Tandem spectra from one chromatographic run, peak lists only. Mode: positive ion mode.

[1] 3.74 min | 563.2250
```
109.0653 ... 44
136.0783 ... 49
143.0881 ... 46
192.9911 ... 47
229.1257 ... 52
249.1109 ... 198
295.0730 ... 48
322.1972 ... 55
335.1951 ... 54
337.1052 ... 999
337.1955 ... 70
338.1068 ... 152
507.3619 ... 71
560.3243 ... 70
```

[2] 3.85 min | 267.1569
```
99.0428 ... 121
110.0597 ... 146
125.0574 ... 128
127.1093 ... 213
147.1183 ... 130
160.0332 ... 119
167.1063 ... 170
181.1217 ... 124
231.1471 ... 148
245.2320 ... 119
249.1480 ... 175
251.1286 ... 182
255.1134 ... 128
267.1576 ... 999
```

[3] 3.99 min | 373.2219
```
97.1000 ... 295
123.0786 ... 466
125.0947 ... 420
149.0609 ... 318
157.0884 ... 266
167.1058 ... 259
171.0968 ... 279
187.0915 ... 271
189.1143 ... 243
199.1356 ... 264
211.1427 ... 254
245.1372 ... 333
337.2141 ... 251
373.2235 ... 999
```

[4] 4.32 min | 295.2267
```
99.0785 ... 518
107.0842 ... 495
109.1026 ... 386
151.1108 ... 481
163.0803 ... 409
171.0993 ... 404
189.1176 ... 390
235.1373 ... 486
236.1380 ... 486
276.1734 ... 581
276.2321 ... 463
277.2173 ... 999
279.1941 ... 450
295.2281 ... 990
```

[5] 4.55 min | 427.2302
```
79.0571 ... 76
99.0416 ... 82
121.0989 ... 85
149.0587 ... 146
165.1251 ... 108
167.1067 ... 79
205.0462 ... 97
227.1271 ... 124
275.1220 ... 95
277.1420 ... 87
393.2614 ... 77
425.2134 ... 110
425.2439 ... 102
427.2301 ... 999
```

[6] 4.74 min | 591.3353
```
167.0710 ... 713
171.1013 ... 407
227.1276 ... 999
243.1219 ... 441
245.1380 ... 689
261.1093 ... 400
337.1080 ... 538
369.2225 ... 603
387.2361 ... 486
401.2103 ... 475
555.3136 ... 920
573.3236 ... 448
577.3253 ... 389
589.3002 ... 685
```

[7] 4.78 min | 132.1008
```
85.8701 ... 186
86.0360 ... 189
86.0947 ... 999
86.8974 ... 32
87.0902 ... 137
87.1032 ... 159
92.9072 ... 189
132.1002 ... 923
```

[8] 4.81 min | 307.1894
```
105.0036 ... 399
121.0701 ... 404
123.0779 ... 425
141.0881 ... 654
145.0855 ... 505
163.0729 ... 622
193.1181 ... 510
263.0803 ... 473
263.1996 ... 430
289.1809 ... 909
289.2107 ... 425
289.2338 ... 436
291.1958 ... 983
307.1938 ... 999
```

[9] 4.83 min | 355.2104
```
107.0839 ... 623
121.0980 ... 367
139.1094 ... 256
149.0550 ... 186
149.0922 ... 251
167.1059 ... 999
168.1089 ... 251
171.1032 ... 270
189.1135 ... 273
239.1284 ... 270
293.2114 ... 212
337.2034 ... 261
353.1963 ... 698
355.2118 ... 195
```

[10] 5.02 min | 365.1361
```
88.0427 ... 81
109.0985 ... 94
135.0170 ... 128
161.0636 ... 78
167.0672 ... 112
176.0781 ... 88
191.1097 ... 91
207.1315 ... 80
305.1939 ... 81
307.1713 ... 144
345.7260 ... 82
349.2402 ... 84
363.2297 ... 96
365.1372 ... 999
```

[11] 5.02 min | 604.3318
```
171.0995 ... 398
187.0965 ... 383
213.1145 ... 418
227.1285 ... 999
245.1387 ... 534
261.1066 ... 416
365.1383 ... 420
366.1384 ... 414
369.2291 ... 412
383.2080 ... 445
445.2456 ... 407
569.2955 ... 805
587.3452 ... 627
604.3245 ... 430
```

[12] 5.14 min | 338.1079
```
95.0458 ... 88
111.0819 ... 90
141.1331 ... 107
143.1047 ... 92
147.1083 ... 83
157.0864 ... 165
165.0537 ... 84
168.0990 ... 86
171.0109 ... 96
274.1142 ... 112
277.8855 ... 90
289.2527 ... 84
293.2148 ... 91
338.1096 ... 999
```

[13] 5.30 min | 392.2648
```
137.0578 ... 205
187.1335 ... 349
201.1489 ... 209
202.1497 ... 183
213.1126 ... 173
227.1293 ... 401
231.1211 ... 186
245.1367 ... 241
333.2048 ... 170
355.2892 ... 321
357.2269 ... 999
358.2305 ... 261
390.1944 ... 370
390.2323 ... 186
```

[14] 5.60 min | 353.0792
```
93.0665 ... 506
101.0951 ... 270
123.1190 ... 262
137.0982 ... 270
159.1180 ... 284
183.1185 ... 305
220.0993 ... 270
240.1228 ... 279
241.1528 ... 266
255.2184 ... 262
334.1767 ... 284
351.2113 ... 484
351.2527 ... 676
353.0785 ... 999
```

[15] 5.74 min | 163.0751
```
81.0706 ... 123
105.0316 ... 708
105.9100 ... 42
106.0349 ... 85
116.0686 ... 102
119.0493 ... 110
122.0612 ... 136
123.9661 ... 95
130.0434 ... 134
163.0729 ... 999
```

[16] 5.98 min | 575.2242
```
89.0583 ... 53
132.1014 ... 67
167.1054 ... 49
201.1464 ... 63
233.0789 ... 226
245.1431 ... 60
313.2708 ... 69
337.1020 ... 98
365.1350 ... 999
366.1378 ... 188
367.1376 ... 54
387.2397 ... 62
399.2412 ... 63
572.3788 ... 57
```

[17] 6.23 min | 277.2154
```
81.0348 ... 447
123.1132 ... 489
151.1096 ... 768
169.0849 ... 412
174.0894 ... 440
193.1043 ... 454
231.2064 ... 496
233.1406 ... 475
241.1928 ... 433
243.2191 ... 475
259.1329 ... 440
260.2018 ... 447
272.9306 ... 622
277.2181 ... 999
```

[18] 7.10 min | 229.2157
```
83.0440 ... 159
89.0564 ... 218
103.0740 ... 311
105.0280 ... 181
106.0347 ... 173
106.0736 ... 161
117.0904 ... 181
131.1017 ... 173
149.0582 ... 642
149.1257 ... 187
159.1441 ... 190
209.1846 ... 175
211.0950 ... 178
229.2179 ... 999
```

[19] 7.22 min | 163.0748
```
96.0802 ... 241
105.0325 ... 398
106.0328 ... 161
128.9667 ... 199
148.0888 ... 153
163.0767 ... 999
```

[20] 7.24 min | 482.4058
```
89.0576 ... 150
133.0847 ... 373
141.0161 ... 99
271.2709 ... 126
283.1770 ... 404
315.2895 ... 113
337.1037 ... 110
425.3028 ... 103
463.3744 ... 114
465.3795 ... 999
466.3828 ... 437
467.2999 ... 113
480.3862 ... 113
482.4072 ... 533
```

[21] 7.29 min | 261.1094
```
121.0946 ... 92
162.0059 ... 85
165.0920 ... 110
175.1113 ... 137
176.0120 ... 31
207.1228 ... 102
210.1779 ... 98
227.0212 ... 87
227.1680 ... 144
241.0910 ... 12
243.2283 ... 219
250.1815 ... 100
258.9058 ... 90
261.1094 ... 999
```

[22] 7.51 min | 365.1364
```
81.0652 ... 59
89.0593 ... 76
107.0841 ... 56
151.0953 ... 171
152.0972 ... 56
181.9073 ... 50
249.0446 ... 60
265.1740 ... 52
285.2845 ... 74
347.3160 ... 157
348.3215 ... 102
349.3165 ... 73
363.2936 ... 51
365.1374 ... 999
```

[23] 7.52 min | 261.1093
```
99.0489 ... 48
101.0611 ... 75
105.0505 ... 88
152.9983 ... 107
203.0803 ... 95
209.1704 ... 116
225.1441 ... 97
237.8763 ... 104
242.1972 ... 29
243.1385 ... 88
245.2259 ... 93
259.1169 ... 64
259.1393 ... 91
261.1124 ... 999
```

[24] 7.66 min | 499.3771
```
141.1613 ... 336
175.1471 ... 616
187.1456 ... 328
189.1648 ... 639
191.1786 ... 608
192.1193 ... 316
203.1758 ... 375
227.1229 ... 375
240.2397 ... 312
249.1872 ... 620
439.3591 ... 324
484.4157 ... 328
497.3715 ... 470
499.3810 ... 999
```

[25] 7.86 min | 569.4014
```
100.0843 ... 50
133.0843 ... 105
177.1101 ... 63
266.2545 ... 69
283.1691 ... 51
284.2639 ... 54
284.3003 ... 82
291.1997 ... 58
294.2163 ... 55
399.3048 ... 55
423.3448 ... 50
553.4257 ... 53
567.4183 ... 79
569.4025 ... 999
```

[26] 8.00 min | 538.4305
```
89.0574 ... 151
103.0370 ... 311
115.0791 ... 147
131.0701 ... 143
143.0881 ... 141
147.1059 ... 250
163.0746 ... 205
214.0457 ... 141
297.1526 ... 205
300.3066 ... 154
314.3141 ... 147
382.6704 ... 135
521.4050 ... 444
538.4286 ... 999
```

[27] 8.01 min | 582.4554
```
103.0380 ... 682
119.0710 ... 291
133.0812 ... 480
178.0724 ... 313
191.1237 ... 283
222.1862 ... 300
223.0255 ... 321
267.1457 ... 291
336.1390 ... 283
403.3536 ... 339
505.2595 ... 356
565.4323 ... 626
566.4330 ... 454
582.4555 ... 999
```

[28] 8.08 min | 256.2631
```
105.0322 ... 173
105.0688 ... 126
108.9884 ... 131
117.0923 ... 165
144.0956 ... 116
149.0628 ... 144
163.0740 ... 422
164.0897 ... 157
181.0878 ... 190
218.0984 ... 113
220.1405 ... 173
239.1484 ... 258
240.1597 ... 167
256.2646 ... 999
```

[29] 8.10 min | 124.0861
```
76.0272 ... 13
84.0407 ... 104
124.0860 ... 999
```

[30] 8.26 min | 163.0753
```
105.0339 ... 630
109.9869 ... 274
114.9790 ... 291
144.0647 ... 303
146.9613 ... 214
152.9959 ... 71
163.0769 ... 999
```

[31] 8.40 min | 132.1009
```
83.9633 ... 172
86.0545 ... 166
86.0950 ... 708
87.0995 ... 202
108.8680 ... 36
116.9676 ... 169
132.1006 ... 999
```

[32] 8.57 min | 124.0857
```
83.0606 ... 67
93.0279 ... 44
124.0861 ... 999
```

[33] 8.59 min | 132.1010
```
86.0953 ... 582
87.0995 ... 77
98.9598 ... 96
111.0148 ... 101
132.1005 ... 999
```

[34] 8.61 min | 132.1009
```
86.0945 ... 999
87.0995 ... 82
91.0068 ... 122
109.0174 ... 142
111.0169 ... 122
112.0182 ... 103
115.9667 ... 94
120.0229 ... 139
121.0246 ... 92
127.9954 ... 99
132.1010 ... 995
```

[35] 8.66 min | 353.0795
```
139.0673 ... 192
217.1601 ... 184
233.0935 ... 235
239.1628 ... 192
282.8416 ... 192
286.0802 ... 188
312.9202 ... 141
318.2134 ... 141
331.3022 ... 226
335.2177 ... 145
339.1782 ... 166
351.1808 ... 525
351.2134 ... 999
353.0798 ... 756
```

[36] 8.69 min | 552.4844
```
95.0476 ... 181
123.0583 ... 197
151.0989 ... 176
191.1896 ... 197
280.2603 ... 262
283.1694 ... 225
342.0401 ... 178
533.3290 ... 210
535.4565 ... 999
536.4619 ... 399
543.8841 ... 265
549.3613 ... 283
550.6271 ... 425
552.4820 ... 692
```

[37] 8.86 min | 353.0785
```
149.8721 ... 282
173.1230 ... 256
182.1138 ... 298
214.9948 ... 261
221.1385 ... 246
238.0634 ... 267
294.1107 ... 340
307.2460 ... 261
310.3163 ... 272
317.2141 ... 288
320.1665 ... 319
351.1796 ... 460
351.2120 ... 999
353.0786 ... 811
```

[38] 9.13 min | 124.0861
```
83.0640 ... 14
84.0799 ... 17
88.0520 ... 19
92.9629 ... 19
124.0861 ... 999
```

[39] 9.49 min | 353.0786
```
90.9746 ... 309
101.0911 ... 338
151.0962 ... 319
183.0458 ... 314
216.9197 ... 271
217.0545 ... 271
264.9150 ... 338
280.1766 ... 304
351.1206 ... 247
351.1796 ... 233
351.2115 ... 999
351.2523 ... 281
351.2628 ... 333
353.0779 ... 428
```

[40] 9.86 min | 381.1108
```
149.0944 ... 320
156.0401 ... 309
169.1237 ... 385
175.9514 ... 289
176.0641 ... 294
177.0526 ... 355
213.0522 ... 320
234.9757 ... 284
244.1066 ... 289
258.0908 ... 294
260.8862 ... 284
297.1354 ... 289
336.3249 ... 355
381.1156 ... 999
```

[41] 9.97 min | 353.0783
```
88.9570 ... 75
105.0320 ... 79
148.0862 ... 63
150.0837 ... 76
203.8939 ... 71
230.1418 ... 84
307.0679 ... 73
312.0797 ... 68
332.3734 ... 67
337.1196 ... 75
349.2417 ... 86
351.1686 ... 65
351.2072 ... 88
353.0777 ... 999
```

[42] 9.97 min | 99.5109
```
76.9328 ... 198
80.9935 ... 243
87.0017 ... 348
88.0023 ... 719
89.0015 ... 172
89.1052 ... 180
91.0086 ... 187
91.8906 ... 273
92.9455 ... 157
96.0079 ... 228
97.0066 ... 999
97.0979 ... 131
97.9518 ... 195
98.0073 ... 961
```

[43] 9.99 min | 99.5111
```
74.9373 ... 139
77.9958 ... 156
79.0146 ... 76
82.9945 ... 101
87.0019 ... 999
88.0021 ... 221
88.0210 ... 157
89.0023 ... 77
90.9449 ... 84
91.0257 ... 83
96.0077 ... 493
97.0081 ... 399
97.0263 ... 143
97.9046 ... 84
```

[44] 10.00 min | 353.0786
```
105.0381 ... 141
193.1012 ... 154
205.0934 ... 139
237.0397 ... 136
267.1226 ... 114
269.9010 ... 114
281.1953 ... 213
288.2017 ... 110
314.9836 ... 125
325.1936 ... 121
335.2498 ... 119
342.3957 ... 141
351.2181 ... 308
353.0765 ... 999
```

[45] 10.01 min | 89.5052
```
77.9983 ... 71
79.0161 ... 88
82.9933 ... 46
86.8936 ... 40
87.0022 ... 999
87.0793 ... 34
88.0045 ... 35
```

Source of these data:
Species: Homo sapiens
MS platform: maXis
Preparation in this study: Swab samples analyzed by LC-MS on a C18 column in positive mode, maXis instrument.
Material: skin swab, foot
Method: C18 column, positive mode, maXis
Data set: Surferbiome London
Accession: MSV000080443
